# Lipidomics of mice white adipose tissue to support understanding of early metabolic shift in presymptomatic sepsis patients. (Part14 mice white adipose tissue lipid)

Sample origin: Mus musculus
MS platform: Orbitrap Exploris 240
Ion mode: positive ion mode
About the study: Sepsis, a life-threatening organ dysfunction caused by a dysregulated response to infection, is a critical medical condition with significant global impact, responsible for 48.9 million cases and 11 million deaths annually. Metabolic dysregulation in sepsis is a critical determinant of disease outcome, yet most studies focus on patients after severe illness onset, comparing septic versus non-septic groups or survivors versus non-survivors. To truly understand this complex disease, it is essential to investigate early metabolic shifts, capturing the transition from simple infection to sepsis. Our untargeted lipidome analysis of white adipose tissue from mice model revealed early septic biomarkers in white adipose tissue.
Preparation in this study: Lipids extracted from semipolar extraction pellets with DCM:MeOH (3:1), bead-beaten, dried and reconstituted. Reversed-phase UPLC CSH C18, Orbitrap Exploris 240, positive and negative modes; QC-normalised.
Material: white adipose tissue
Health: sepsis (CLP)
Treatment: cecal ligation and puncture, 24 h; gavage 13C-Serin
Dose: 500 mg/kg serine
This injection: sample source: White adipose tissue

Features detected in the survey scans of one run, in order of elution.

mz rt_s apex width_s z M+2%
229.216 198 9.3e5 7 1 -
736.491 198 6.8e5 4 1 -
416.373 200 5.3e6 4 1 4
241.180 200 2.1e6 4 1 -
388.342 200 1.7e6 3 1 -
444.405 201 5.3e6 4 1 5
409.271 201 2.6e6 3 1 -
430.389 201 2.4e6 4 1 -
763.606 201 9.5e5 3 1 -
516.426 202 1.2e6 4 1 -
404.322 202 6.7e5 4 - -
419.292 202 6.7e5 3 1 -
426.394 202 2.1e6 4 1 -
454.426 202 1.6e6 4 1 6
588.447 202 1.1e6 3 1 -
375.287 202 8.9e5 4 1 -
440.410 202 7.2e5 9 - -
424.379 203 2.2e6 6 1 -
452.411 203 1.4e6 7 1 -
514.411 203 7.3e5 4 - -
438.394 204 7.3e5 7 1 -
452.446 204 2.0e6 4 1 -
207.174 204 2.0e6 4 1 -
435.308 205 8.1e5 4 1 -
201.112 205 7.6e5 7 1 -
371.101 206 4.2e6 4 1 16
478.178 206 3.2e6 3 1 24
209.190 206 1.2e6 4 - -
297.082 206 8.9e5 6 - -
572.489 206 8.5e5 4 1 -
362.298 207 6.0e6 5 2 -
463.375 207 1.0e6 3 1 -
423.383 207 9.7e5 3 - -
431.068 207 6.5e5 4 1 26
593.158 208 9.2e5 4 1 22
521.118 208 6.5e5 4 1 26
656.226 208 6.4e5 4 1 -
630.172 208 2.6e6 4 1 45
538.145 208 1.2e6 4 1 34
562.387 209 3.0e6 5 1 7
658.203 209 1.1e6 3 1 41
595.135 209 6.5e5 4 1 51
433.404 210 7.2e5 4 1 -
712.491 210 6.9e5 4 1 14
450.394 210 3.1e6 4 1 -
399.287 210 2.1e6 3 1 -
436.379 210 9.4e5 4 1 -
394.331 210 8.9e5 4 1 -
377.305 211 2.4e6 4 1 -
422.363 211 2.3e6 4 1 -
558.407 212 1.4e6 4 1 9
514.411 212 1.2e6 4 1 -
570.475 212 8.0e5 4 1 -
485.318 212 9.2e5 4 1 -
401.303 213 2.6e6 4 1 -
452.410 213 2.5e6 4 1 -
209.190 213 2.1e6 4 1 -
424.379 213 2.0e6 5 1 -
396.347 213 1.6e6 4 1 -
734.476 213 1.2e6 4 1 -
454.353 213 1.0e6 7 - -
438.395 213 8.4e5 4 1 -
417.277 213 7.6e5 4 1 -
403.318 214 3.7e6 4 1 4
419.292 214 1.1e6 3 1 -
398.363 214 4.8e6 4 1 5
546.407 214 4.8e6 4 1 8
473.318 214 3.3e6 4 1 5
426.395 214 1.6e6 5 1 -
584.452 214 1.3e6 4 1 -
454.426 214 1.0e6 5 1 -
440.410 214 8.0e5 5 - -
752.519 214 7.6e5 4 1 -
368.425 215 2.6e6 4 1 5
237.185 215 1.4e6 5 1 -
299.062 215 8.0e5 6 - -
566.176 215 6.9e5 4 1 39
786.507 216 3.4e6 6 1 14
459.420 216 1.7e6 5 1 7
235.206 216 6.8e5 4 - -
540.499 217 2.1e6 4 1 7
512.467 217 1.9e6 4 1 7
467.410 217 9.4e5 4 1 -
736.491 217 6.4e5 6 1 -
526.483 217 7.2e5 5 1 -
723.588 218 5.2e6 4 1 12
362.298 218 2.7e6 4 2 -
686.475 219 2.7e6 5 1 14
704.522 219 7.7e5 7 1 -
663.507 220 9.9e5 5 1 -
484.436 221 4.9e6 5 1 6
562.402 221 2.5e6 4 1 -
489.313 221 1.3e6 4 1 -
570.474 221 1.2e6 4 1 -
481.284 222 4.7e6 4 1 4
560.423 222 2.6e6 5 1 -
546.407 222 1.9e6 4 1 -
497.258 222 1.8e6 4 1 -
514.411 222 1.2e6 3 1 -
403.240 222 1.1e6 4 1 -
